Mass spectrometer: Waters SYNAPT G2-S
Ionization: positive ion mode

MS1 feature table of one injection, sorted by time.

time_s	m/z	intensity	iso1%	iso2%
643	175.084	1.7e2	-	-
643	192.175	1.6e2	-	-
643	292.073	1.6e2	-	-
643	259.167	1.4e2	-	-
646	271.188	1.2e3	-	-
646	553.883	9.0e2	-	-
646	180.102	3.0e2	-	-
646	291.193	2.8e2	-	-
646	770.848	2.7e2	-	-
646	163.086	1.8e2	-	-
646	295.149	1.6e2	-	-
646	237.109	1.5e2	-	-
646	363.928	1.5e2	-	-
651	294.938	5.7e2	-	-
651	258.277	3.8e2	-	-
651	624.846	3.3e2	-	-
651	692.835	3.2e2	-	-
651	277.179	3.1e2	-	-
651	327.251	2.2e2	-	-
651	234.894	2.0e2	-	-
651	252.195	2.0e2	-	-
651	168.113	1.6e2	-	-
654	270.978	4.9e2	-	-
654	488.871	3.4e2	-	-
654	137.071	3.4e2	-	-
654	771.605	3.1e2	-	-
654	166.121	2.7e2	-	-
654	325.199	2.3e2	-	-
654	422.881	2.3e2	-	-
654	227.956	2.2e2	-	-
654	356.288	2.0e2	-	-
654	410.859	2.0e2	-	-
654	611.184	2.0e2	-	-
654	180.082	2.0e2	-	-
658	130.066	4.9e2	-	-
658	218.919	4.1e2	-	-
658	313.162	3.7e2	-	-
658	235.130	3.1e2	-	-
658	302.140	2.7e2	-	-
658	231.141	2.6e2	-	-
658	354.896	2.4e2	-	-
658	128.082	1.5e2	-	-
658	258.897	1.5e2	-	-
662	582.904	9.1e2	-	-
662	137.108	8.9e2	-	-
662	125.108	5.7e2	-	-
662	152.118	5.2e2	-	-
662	289.125	3.6e2	-	-
662	436.859	3.1e2	-	-
662	126.088	2.9e2	-	-
662	262.116	2.8e2	-	-
662	189.051	2.6e2	-	-
662	309.206	2.5e2	-	-
662	342.869	2.2e2	-	-
662	388.393	1.7e2	-	-
662	207.123	1.3e2	-	-
666	135.003	8.4e2	-	-
666	165.115	8.2e2	-	-
666	457.269	6.9e2	-	-
666	175.133	4.8e2	-	-
666	702.859	4.1e2	-	-
666	149.108	3.6e2	-	-
666	703.546	2.9e2	-	-
666	100.076	2.1e2	-	-
666	231.116	2.1e2	-	-
666	211.096	1.4e2	-	-
670	151.099	3.9e2	-	-
670	221.163	3.4e2	-	-
670	227.126	3.4e2	-	-
670	175.099	2.6e2	-	-
670	124.076	2.3e2	-	-
670	290.073	2.2e2	-	-
670	220.109	1.9e2	-	-
670	235.093	1.8e2	-	-
670	158.155	1.5e2	-	-
670	164.083	1.3e2	-	-
674	138.103	1.0e3	-	-
674	367.151	6.6e2	-	-
674	194.130	3.5e2	-	-
674	139.123	3.2e2	-	-
674	291.157	3.1e2	-	-
674	337.234	2.3e2	-	-
674	192.112	2.2e2	-	-
674	231.084	2.0e2	-	-
674	192.175	1.9e2	-	-
674	184.981	1.9e2	-	-
674	176.108	1.9e2	-	-
674	171.120	1.7e2	-	-
674	405.170	1.4e2	-	-
678	611.424	9.6e2	-	-
678	111.092	7.1e2	-	-
678	610.179	3.6e2	56	-
678	178.160	3.4e2	-	-
678	304.300	3.2e2	-	-
678	263.127	2.6e2	-	-
678	514.875	2.4e2	-	-
678	184.111	2.3e2	-	-
678	138.056	2.0e2	-	-
678	295.151	2.0e2	-	-
678	167.091	1.9e2	-	-
678	172.097	1.8e2	-	-
678	773.623	1.6e2	-	-
682	164.119	5.2e2	-	-
682	213.143	3.4e2	-	-
682	110.061	3.3e2	-	-
682	259.094	2.9e2	-	-
682	609.447	2.8e2	-	-
682	180.067	2.4e2	-	-
682	203.128	2.3e2	-	-
682	675.514	2.0e2	-	-
682	203.065	2.0e2	-	-
682	262.180	2.0e2	-	-
685	550.629	3.7e2	-	-
685	634.875	2.5e2	-	-
685	259.916	2.2e2	-	-
685	760.221	2.2e2	-	-
685	192.139	1.9e2	-	-
685	122.071	1.7e2	-	-
685	256.263	1.7e2	-	-
685	311.220	1.3e2	-	-
690	357.146	1.7e3	-	-
690	425.135	5.3e2	-	-
690	287.146	4.8e2	-	-
690	758.223	4.7e2	-	-
690	305.157	4.1e2	-	-
690	259.113	4.0e2	-	-
690	165.139	3.2e2	-	-
690	206.190	3.0e2	-	-
690	760.815	1.9e2	-	-
690	210.084	1.5e2	-	-
690	208.111	1.2e2	-	-
693	350.257	4.0e2	-	-
693	177.112	3.9e2	-	-
693	214.113	2.7e2	-	-
693	373.120	2.6e2	-	-
693	759.217	2.4e2	-	-
693	232.168	2.3e2	-	-
693	779.148	2.2e2	-	-
693	354.891	2.0e2	-	-
693	305.173	1.4e2	-	-
698	355.278	5.6e2	-	-
698	341.268	4.9e2	-	-
698	150.092	3.1e2	-	-
698	199.095	2.4e2	-	-
698	369.295	1.5e2	-	-
698	685.434	1.4e2	-	-
701	661.462	1.4e3	-	-
701	637.966	6.7e2	-	-
701	279.156	3.2e2	-	-
701	135.092	3.1e2	-	-
701	200.238	2.9e2	-	-
701	166.109	2.7e2	-	-
701	272.194	1.9e2	-	-
701	181.132	1.4e2	-	-
706	201.073	1.2e3	-	-
706	258.280	4.6e2	-	-
706	355.151	4.6e2	-	-
706	235.131	4.5e2	-	-
706	325.270	4.3e2	-	-
706	251.125	3.8e2	-	-
706	312.259	3.6e2	-	-
706	219.111	2.3e2	-	-
710	309.204	4.7e2	-	-
710	193.132	4.3e2	-	-
710	420.887	4.2e2	-	-
710	132.080	2.6e2	-	-
710	234.894	2.6e2	-	-
710	772.610	2.5e2	-	-
710	717.563	2.4e2	-	-
710	231.145	2.2e2	-	-
710	104.071	2.2e2	-	-
710	150.977	2.1e2	-	-
713	469.325	6.6e2	-	-
713	233.079	6.2e2	-	-
713	139.098	5.2e2	-	-
713	257.099	3.4e2	-	-
713	375.250	2.8e2	-	-
713	191.104	2.3e2	-	-
713	271.167	1.6e2	-	-
713	167.083	1.5e2	-	-
718	239.089	6.0e2	-	-
718	157.084	4.8e2	-	-
718	336.129	3.1e2	-	-
718	162.128	2.5e2	-	-
718	323.146	2.1e2	-	-
718	149.024	1.6e2	-	-
718	291.229	1.5e2	-	-
718	841.760	1.5e2	-	-
721	469.331	9.4e2	43	-
721	666.987	2.7e2	-	-
721	151.100	2.2e2	-	-
721	447.905	2.2e2	-	-
721	267.158	1.7e2	-	-
726	213.146	9.4e2	-	-
726	136.076	3.2e2	-	-
726	262.113	2.4e2	-	-
726	605.549	2.2e2	-	-
726	437.871	2.0e2	-	-
726	309.168	1.9e2	-	-
726	289.178	1.5e2	-	-
729	297.236	4.7e2	-	-
729	165.103	4.0e2	-	-
729	410.854	3.3e2	-	-
729	195.123	2.9e2	-	-
729	283.223	2.4e2	-	-
729	631.564	2.2e2	-	-
729	342.868	1.7e2	-	-
734	258.138	2.9e2	-	-
734	159.099	2.7e2	-	-
734	163.123	2.6e2	-	-
734	137.072	2.5e2	-	-
734	685.205	2.1e2	-	-
734	299.219	2.0e2	-	-
737	771.607	6.2e2	-	-
737	421.231	5.6e2	-	-
737	134.097	3.9e2	-	-
737	120.081	2.6e2	-	-
737	126.067	2.2e2	-	-
737	229.067	1.2e2	-	-
741	313.234	3.8e2	-	-
741	181.096	3.7e2	-	-
741	359.205	3.4e2	-	-
741	190.098	2.7e2	-	-
741	165.049	2.6e2	-	-
741	188.118	2.5e2	-	-
741	291.155	2.4e2	-	-
741	210.085	2.2e2	-	-
741	271.115	2.2e2	-	-
741	323.122	1.6e2	-	-
745	335.125	1.5e3	-	-
745	297.240	8.2e2	-	-
745	216.128	5.3e2	-	-
745	274.170	5.3e2	-	-
745	239.091	4.2e2	-	-
745	307.187	3.7e2	-	-
745	251.125	3.7e2	-	-
745	259.153	3.6e2	-	-
745	207.099	3.5e2	-	-
745	217.083	2.9e2	-	-
745	696.511	2.7e2	-	-
745	199.096	2.6e2	-	-
745	257.099	2.6e2	-	-
745	207.124	2.6e2	-	-
745	327.250	2.5e2	-	-
745	124.076	2.2e2	-	-
745	231.252	1.9e2	-	-
745	263.198	1.7e2	-	-
745	332.212	1.7e2	-	-
745	184.980	1.6e2	-	-
749	301.142	1.2e3	17	-
749	185.116	7.2e2	-	-
749	279.193	6.5e2	-	-
749	230.147	6.0e2	-	-
749	261.145	3.4e2	-	-
749	191.118	2.8e2	-	-
749	329.156	2.7e2	-	-
749	265.143	2.3e2	-	-
749	161.019	2.2e2	-	-
749	291.195	2.1e2	-	-
749	483.178	1.9e2	-	-
749	100.076	1.9e2	-	-
749	369.886	1.7e2	-	-
749	178.109	1.3e2	-	-
753	179.064	1.3e3	16	-
753	467.204	1.1e3	-	-
753	521.380	1.0e3	-	-
753	354.284	6.6e2	-	-
753	232.170	4.4e2	-	-
753	698.483	3.4e2	-	-
753	329.230	2.9e2	-	-
753	200.237	2.8e2	-	-
753	399.308	2.7e2	-	-
753	174.103	2.5e2	-	-
753	316.181	2.5e2	-	-
753	168.113	2.0e2	-	-
753	731.579	1.6e2	-	-
753	342.269	1.2e2	-	-
757	399.178	4.9e2	-	-
757	399.247	3.5e2	-	-
757	273.132	3.4e2	-	-
757	280.094	3.1e2	-	-
757	259.094	2.6e2	-	-
757	203.128	2.4e2	-	-
757	293.207	1.8e2	-	-
761	139.087	4.0e2	-	-
761	221.075	2.7e2	-	-
761	182.190	2.6e2	-	-
761	190.134	2.5e2	-	-
761	284.910	2.5e2	-	-
761	329.207	2.5e2	-	-
761	243.082	1.5e2	-	-
761	171.121	1.4e2	-	-
765	236.167	5.9e2	-	-
765	189.114	5.3e2	-	-
765	273.094	5.3e2	-	-
765	151.123	4.3e2	-	-
765	152.108	3.1e2	-	-
765	180.102	2.9e2	-	-
765	307.151	2.8e2	-	-
765	308.208	2.3e2	-	-
765	217.131	1.9e2	-	-
765	249.182	1.8e2	-	-
765	106.065	1.6e2	-	-
768	371.162	1.6e3	-	-
768	285.204	7.2e2	-	-
768	108.081	4.7e2	-	-
768	191.129	3.9e2	-	-
768	147.092	3.8e2	-	-
768	355.289	3.4e2	-	-
768	223.094	2.1e2	-	-
768	263.125	1.8e2	-	-
768	517.335	1.8e2	-	-
768	167.089	1.6e2	-	-
768	331.224	1.5e2	-	-
773	610.175	4.2e2	-	-
773	161.108	3.2e2	-	-
773	172.113	3.1e2	-	-
773	153.102	2.7e2	-	-
773	148.112	2.7e2	-	-
773	312.255	2.1e2	-	-
773	727.504	1.9e2	-	-
776	387.137	4.0e2	-	-
776	126.078	2.8e2	-	-
776	719.545	2.6e2	-	-
776	211.095	2.1e2	-	-
776	165.139	2.0e2	-	-
776	141.102	1.9e2	-	-
776	371.203	1.2e2	-	-
781	150.103	6.0e2	-	-
781	705.130	5.1e2	-	-
781	180.113	4.0e2	-	-
781	707.129	3.2e2	-	-
781	179.118	3.1e2	-	-
781	326.379	2.4e2	-	-
784	685.195	1.3e3	-	-
784	167.119	4.2e2	-	-
789	102.128	1.8e3	-	-
789	339.157	1.1e3	-	-
789	331.208	9.4e2	-	-
789	315.177	8.7e2	-	-
789	443.204	8.2e2	-	-
789	242.847	5.9e2	-	-
789	164.107	2.9e2	-	-
789	206.894	2.5e2	-	-
789	283.223	1.9e2	-	-
793	144.983	1.8e3	-	-
793	128.144	1.7e3	-	-
793	107.967	1.5e3	-	-
793	105.954	1.4e3	-	-
793	360.243	1.4e3	-	-
793	218.920	1.2e3	-	-
793	230.248	1.1e3	-	-
793	410.856	1.0e3	-	-
793	342.869	7.3e2	-	-
793	252.876	7.0e2	-	-
793	255.120	6.2e2	-	-
793	178.122	5.1e2	-	-
793	343.172	4.5e2	-	-
793	305.158	4.2e2	-	-
793	259.115	3.7e2	-	-
793	361.237	3.3e2	-	-
793	167.080	3.0e2	-	-
793	200.863	2.9e2	-	-
793	277.177	2.5e2	-	-
793	226.157	2.5e2	-	-
793	181.107	2.0e2	-	-
796	232.897	2.0e3	-	-
796	243.942	2.0e3	-	-
796	110.072	1.5e3	-	-
796	368.872	1.5e3	-	-
796	259.916	8.4e2	-	-
796	146.981	7.3e2	-	-
796	162.103	7.2e2	-	-
796	354.893	7.1e2	-	-
796	614.816	7.0e2	-	-
796	123.941	6.9e2	-	-
796	385.292	6.7e2	-	-
796	149.082	4.6e2	-	-
796	118.066	3.8e2	-	-
796	372.164	3.0e2	-	-
801	134.072	2.8e2	-	-
804	133.064	9.0e2	-	-
809	122.964	1.0e3	-	-
809	220.110	5.6e2	-	-
809	184.885	3.9e2	-	-
812	108.962	1.2e3	-	-
812	109.969	8.7e2	-	-
817	230.890	1.4e3	-	-
817	160.964	6.1e2	-	-
817	138.961	4.1e2	-	-
817	104.008	3.0e2	-	-
821	102.013	1.0e3	-	-
821	111.969	9.4e2	-	-
821	124.956	8.6e2	-	-
821	138.968	3.1e2	-	-
824	145.930	8.2e2	-	-
824	101.940	7.8e2	-	-
824	135.993	7.3e2	-	-
824	279.864	7.2e2	-	-
824	270.907	5.7e2	-	-
